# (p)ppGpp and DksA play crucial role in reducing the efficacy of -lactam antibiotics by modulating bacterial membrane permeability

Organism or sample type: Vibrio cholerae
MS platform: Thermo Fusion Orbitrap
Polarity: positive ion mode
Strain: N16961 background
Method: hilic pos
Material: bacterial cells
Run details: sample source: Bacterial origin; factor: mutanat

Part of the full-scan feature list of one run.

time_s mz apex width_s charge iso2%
224 203.1390 1.5e4 11 - -
224 574.1410 8.2e3 14 - -
224 874.0394 6.8e3 9 - -
224 364.1868 6.7e3 14 - -
224 211.1077 6.2e3 12 - -
224 294.1448 5.4e3 9 - -
224 384.9717 5.2e3 28 - -
224 872.8525 5.2e3 9 - -
224 189.1234 4.8e3 28 - -
225 385.3425 2.5e4 14 1 -
225 442.1195 1.9e4 12 - -
225 528.8417 1.6e4 11 - -
225 605.9586 1.3e4 11 - -
225 532.0261 1.1e4 11 - -
225 276.1554 9.0e3 16 - -
225 231.1340 8.7e3 11 - -
225 589.9847 8.3e3 7 - -
225 496.0494 8.0e3 9 - -
225 458.0687 7.4e3 7 - -
225 516.8625 7.0e3 11 - -
225 438.9353 6.7e3 12 - -
225 456.2819 6.5e3 11 - -
225 364.0988 6.2e3 32 - -
225 588.7978 6.1e3 9 - -
225 591.9821 5.9e3 12 - -
225 494.8627 5.3e3 9 - -
225 498.8909 5.1e3 9 - -
225 534.0237 4.9e3 7 - -
227 512.8678 1.3e4 12 - -
227 607.9558 1.2e4 9 - -
227 454.9092 1.0e4 14 - -
227 205.9617 1.0e4 9 - -
227 604.7714 9.8e3 9 - -
227 532.8366 9.0e3 18 - -
227 279.8943 8.7e3 7 - -
227 664.7275 7.5e3 7 - -
227 662.7303 7.1e3 9 - -
227 480.0754 6.8e3 9 - -
227 678.7043 6.5e3 7 - -
227 276.2535 6.3e3 99 - -
